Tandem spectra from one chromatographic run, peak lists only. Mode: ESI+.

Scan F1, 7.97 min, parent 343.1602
Peak m/z,RA [%]
105.0354,87
106.0376,3
163.0789,100
164.0809,16
215.0266,5

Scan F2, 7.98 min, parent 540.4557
Peak m/z,RA [%]
89.0625,71
133.0885,100
177.1163,52
264.2780,55
282.2843,17
327.2091,59
337.1086,18
407.0662,16

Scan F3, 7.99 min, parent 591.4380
Peak m/z,RA [%]
337.1111,3
411.3689,100
412.3731,33
413.3776,5
429.3806,4
430.3819,2
589.4396,35
591.4389,3

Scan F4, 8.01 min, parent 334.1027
Peak m/z,RA [%]
105.0357,33
106.0405,4
149.0130,4
149.0628,100
150.0660,14
197.0147,3
215.0234,3

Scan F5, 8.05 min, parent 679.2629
Peak m/z,RA [%]
337.1094,44
338.1127,8
365.1419,100
366.1457,24
367.1462,3
677.4888,4

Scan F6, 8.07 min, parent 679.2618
Peak m/z,RA [%]
337.1102,49
338.1131,9
365.1420,100
366.1452,22
367.1490,3

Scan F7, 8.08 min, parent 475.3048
Peak m/z,RA [%]
113.0267,4
147.1186,9
250.9906,4
251.0510,89
252.0527,5
307.1140,100
308.1179,18
337.1089,5
363.1773,99
364.1811,19
419.2448,9
472.3408,11

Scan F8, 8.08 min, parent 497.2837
Peak m/z,RA [%]
89.0594,5
365.1947,8
385.1508,11
441.2178,26
442.2217,12
494.3430,7
494.5700,10
495.2626,10
495.5736,5
497.2811,100

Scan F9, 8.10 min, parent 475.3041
Peak m/z,RA [%]
147.1221,4
251.0516,100
252.0538,12
307.1145,83
308.1188,23
325.1210,5
337.1097,8
363.1784,81
364.1812,22
365.1513,4
419.2458,5

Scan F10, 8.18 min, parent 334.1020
Peak m/z,RA [%]
105.0358,28
106.0389,3
149.0625,100
150.0647,10
179.0042,4
197.0148,5
198.0243,3

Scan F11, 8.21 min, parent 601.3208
Peak m/z,RA [%]
159.0219,1
177.0313,3
179.0708,13
180.0751,1
213.0347,2
215.0470,1
259.0391,17
260.0410,2
315.1025,38
316.1062,4
333.1156,1
365.1380,1
371.1265,1
397.1087,1
427.1916,2
443.1866,4
471.1824,9
472.1864,3
489.1921,1
499.2493,9
500.2563,2
501.2658,4
502.2689,2
527.2463,16
528.2510,5
545.2561,17
546.2623,4
601.3206,100

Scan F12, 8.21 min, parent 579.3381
Peak m/z,RA [%]
145.0090,2
152.9965,6
162.9824,7
180.9927,45
181.9964,3
188.9987,2
191.0128,3
199.0028,9
216.9921,7
219.0078,8
235.0039,33
236.0073,3
237.0559,10
244.9880,20
262.9992,100
264.0034,9
265.0032,2
275.0729,4
281.0089,4
291.0683,5
293.1195,3
319.0612,15
337.0739,3
337.1102,3
375.1247,6
393.1368,5
449.1985,7

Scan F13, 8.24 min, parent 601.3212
Peak m/z,RA [%]
177.0314,2
179.0707,12
197.0815,2
213.0331,1
215.0471,1
241.0256,1
259.0382,16
260.0399,1
315.1014,42
316.1053,5
369.1158,1
397.1074,2
427.1926,2
443.1882,3
445.2031,2
471.1833,9
472.1867,2
489.1922,1
499.2508,11
500.2555,2
501.2657,4
502.2693,1
527.2463,16
528.2522,5
545.2575,16
546.2581,4
547.2626,1
601.3209,100

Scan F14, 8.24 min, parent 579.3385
Peak m/z,RA [%]
145.0072,2
152.9977,8
162.9823,8
180.9926,54
181.9969,3
191.0132,4
199.0030,12
207.0072,2
216.9932,8
219.0087,9
235.0037,34
236.0083,3
237.0558,13
244.9879,20
245.9946,3
262.9990,100
264.0036,11
275.0692,2
281.0088,4
291.0670,5
293.1183,5
319.0628,18
337.0740,3
375.1249,5
393.1359,8
449.2013,8

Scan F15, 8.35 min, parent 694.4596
Peak m/z,RA [%]
89.0617,10
133.0893,13
144.0800,6
166.0929,5
177.1161,6
267.0689,6
309.2847,8
337.1114,12
365.1371,6
367.1318,5
621.4248,5
691.5071,69
692.5114,44
694.4609,100

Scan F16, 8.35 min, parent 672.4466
Peak m/z,RA [%]
89.0613,10
133.0895,4
144.0773,4
166.0932,5
177.1114,4
210.1183,3
221.1417,3
283.2714,4
337.1116,6
365.1408,4
377.2199,4
411.1373,3
669.4294,4
669.9425,5
672.4479,100

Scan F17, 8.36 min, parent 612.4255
Peak m/z,RA [%]
117.0912,4
175.1387,3
283.2715,4
337.1065,11
365.1415,4
575.3343,3
608.8825,3
609.3458,15
610.3495,13
612.4252,100

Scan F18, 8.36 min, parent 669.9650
Peak m/z,RA [%]
133.0879,100
144.0787,87
166.0936,57
177.1141,61
283.2699,45
325.2017,42
337.1126,86
365.1405,90
421.2556,33
666.4491,34

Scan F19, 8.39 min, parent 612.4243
Peak m/z,RA [%]
117.0925,4
149.0600,4
337.1068,10
365.1432,5
563.3826,4
608.8815,7
609.2862,4
609.3489,40
610.3509,21
612.4221,100

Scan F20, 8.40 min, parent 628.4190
Peak m/z,RA [%]
89.0608,6
133.0883,6
144.0786,4
177.1155,4
243.1292,2
337.1082,3
367.1208,2
427.3159,2
489.3376,2
621.4243,2
625.0463,5
628.4181,100

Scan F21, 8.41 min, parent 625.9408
Peak m/z,RA [%]
477.9956,3
478.9972,3
540.0148,5
541.0172,8
559.0236,3
622.0377,24
623.0401,100
624.0426,15

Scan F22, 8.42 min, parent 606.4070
Peak m/z,RA [%]
133.0876,5
144.0788,2
177.1161,2
333.1984,2
337.1111,4
365.1496,4
377.2210,2
603.3998,6
603.4522,20
604.4564,9
606.4060,100

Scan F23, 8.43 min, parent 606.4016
Peak m/z,RA [%]
89.0618,5
133.0908,3
144.0795,2
177.1140,5
188.1067,2
221.1363,3
337.1096,7
365.1443,5
455.1743,3
490.3525,2
551.2980,2
603.3925,4
603.4544,21
604.3492,2
604.3864,3
604.4573,11
606.4053,100

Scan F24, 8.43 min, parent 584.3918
Peak m/z,RA [%]
89.0613,3
133.0874,7
177.1160,5
333.1938,3
337.1087,6
377.2210,3
411.1427,3
413.2909,2
515.3691,2
533.3759,2
558.0264,3
572.0352,2
581.3763,3
581.8784,2
582.3862,2
584.3900,100

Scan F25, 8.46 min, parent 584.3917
Peak m/z,RA [%]
133.0892,8
144.0803,6
166.0930,4
169.0262,3
333.1943,3
337.1098,7
367.1212,5
489.3453,5
533.3763,5
558.0194,7
569.3218,5
581.3769,3
584.3925,100

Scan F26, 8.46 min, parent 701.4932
Peak m/z,RA [%]
89.0596,3
310.2859,4
337.1097,7
365.1421,8
407.0621,4
701.4929,100

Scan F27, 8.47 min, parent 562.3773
Peak m/z,RA [%]
85.1039,2
89.0620,6
133.0883,4
144.0803,5
166.0919,2
177.1130,4
188.1058,2
264.2735,3
333.1926,2
337.1140,5
367.1046,2
377.2205,2
401.2882,2
445.3326,2
471.3329,2
489.3415,3
559.4267,13
560.1409,3
560.4296,5
562.3782,100

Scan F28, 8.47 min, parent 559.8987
Peak m/z,RA [%]
89.0641,55
133.0872,100
144.0806,37
166.0928,31
264.2714,38
337.1044,68
338.1141,29
558.3480,25

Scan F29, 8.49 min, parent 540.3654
Peak m/z,RA [%]
85.1037,2
89.0624,4
133.0888,4
177.1135,2
264.2703,6
282.2862,3
333.1917,2
337.1158,4
383.2845,2
445.3200,3
499.1964,3
540.3640,100

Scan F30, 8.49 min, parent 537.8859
Peak m/z,RA [%]
89.0624,68
133.0879,100
144.0787,57
177.1179,52
264.2710,57
282.2824,44
337.1100,62
377.2242,37

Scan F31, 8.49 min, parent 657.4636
Peak m/z,RA [%]
121.1026,3
310.2840,3
337.1068,12
338.1155,9
339.1169,8
340.1175,7
657.4639,100

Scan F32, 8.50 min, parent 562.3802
Peak m/z,RA [%]
133.0860,6
144.0794,6
264.2703,20
309.2826,20
337.1083,14
365.1468,6
533.3771,7
559.4254,9
560.4286,7
562.3760,100

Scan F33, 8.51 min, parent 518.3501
Peak m/z,RA [%]
89.0626,4
133.0882,6
144.0785,4
177.1146,5
337.1067,5
515.3776,7
516.3353,3
516.4000,7
518.3497,100

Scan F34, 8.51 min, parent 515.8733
Peak m/z,RA [%]
89.0621,77
133.0891,91
144.0799,43
333.1903,46
337.1123,100

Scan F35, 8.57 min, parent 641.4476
Peak m/z,RA [%]
283.2647,12
313.2055,2
325.2011,17
337.1084,15
338.1114,3
641.4437,100

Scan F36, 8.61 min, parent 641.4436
Peak m/z,RA [%]
283.2644,11
284.2668,3
325.2015,13
337.1144,11
338.1152,3
505.3323,3
563.3763,2
639.3939,3
641.4446,100

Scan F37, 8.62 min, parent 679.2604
Peak m/z,RA [%]
337.1087,49
338.1123,11
339.1144,2
365.1404,100
366.1441,22
367.1448,3

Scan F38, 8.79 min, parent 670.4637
Peak m/z,RA [%]
175.1368,2
283.2668,2
325.2031,2
337.1085,5
365.1461,5
389.2601,3
447.3011,2
563.3839,2
670.4643,100

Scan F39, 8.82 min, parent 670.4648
Peak m/z,RA [%]
117.0927,4
157.1059,2
175.1349,2
177.1143,2
283.2766,2
284.2711,2
325.2006,2
331.2138,2
337.1087,3
365.1408,2
389.2569,2
407.2075,2
447.2980,2
505.3450,2
563.3790,2
667.4420,2
670.4668,100

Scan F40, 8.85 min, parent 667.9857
Peak m/z,RA [%]
115.0781,30
117.0934,41
175.1357,34
283.2720,36
309.2787,34
311.2951,29
337.1071,100
338.1221,27
365.1424,26
447.2984,35
665.4391,88

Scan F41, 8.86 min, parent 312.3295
Peak m/z,RA [%]
88.0768,14
105.0348,34
149.0615,100
150.0635,4
268.3032,3
310.3127,2
312.3285,68

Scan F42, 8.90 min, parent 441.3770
Peak m/z,RA [%]
95.0881,4
135.1213,3
137.1351,5
149.0972,3
177.1695,4
235.1685,5
287.2385,10
423.3680,5
438.3412,4
438.5074,10
439.5068,4
441.3767,100

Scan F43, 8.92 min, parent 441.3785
Peak m/z,RA [%]
95.0868,8
109.1037,5
119.0850,3
123.0826,3
135.1178,7
149.0975,5
149.1353,4
189.1651,5
191.1815,4
215.1804,5
235.1727,6
287.2365,7
288.2415,4
423.3629,4
438.5040,7
439.5076,4
441.3770,100

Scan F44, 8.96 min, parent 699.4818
Peak m/z,RA [%]
337.1079,15
697.4621,4
699.4841,100

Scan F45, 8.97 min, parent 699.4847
Peak m/z,RA [%]
117.0928,5
157.1089,2
233.1729,2
311.2982,3
337.1070,10
389.2570,2
447.2962,2
505.3438,4
563.3904,3
699.4849,100

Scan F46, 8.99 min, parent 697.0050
Peak m/z,RA [%]
117.0930,100
175.1349,47
233.1793,49
313.2020,42
331.2164,48
389.2562,41
447.3040,62
505.3409,49

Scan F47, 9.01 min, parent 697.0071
Peak m/z,RA [%]
117.0929,98
175.1311,63
291.2229,44
313.2065,71
331.2165,85
337.1053,86
365.1353,55
387.2484,51
447.2883,86
505.3447,100
563.3930,46
679.4651,64

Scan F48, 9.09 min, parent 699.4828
Peak m/z,RA [%]
337.1077,12
338.1081,5
389.2558,4
447.3043,6
699.4873,100

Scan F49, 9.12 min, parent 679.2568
Peak m/z,RA [%]
337.1077,45
338.1127,8
365.1396,100
366.1418,19
367.1467,3

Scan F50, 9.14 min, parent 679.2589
Peak m/z,RA [%]
337.1078,49
338.1097,10
365.0675,2
365.1393,100
366.1427,20
367.1466,3

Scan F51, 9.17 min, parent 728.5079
Peak m/z,RA [%]
117.0929,4
157.1048,2
175.1328,3
184.0744,4
186.1267,3
337.1103,7
365.1348,2
389.2528,3
724.9782,5
725.4889,5
728.5070,100

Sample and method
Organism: Homo sapiens
Acquired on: maXis
Preparation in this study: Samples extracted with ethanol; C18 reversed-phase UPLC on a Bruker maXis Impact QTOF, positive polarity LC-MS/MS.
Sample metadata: material: feces; method: C18 RP-UPLC maXis Impact positive mode; clinical group: healthy late preterm infant
Keywords: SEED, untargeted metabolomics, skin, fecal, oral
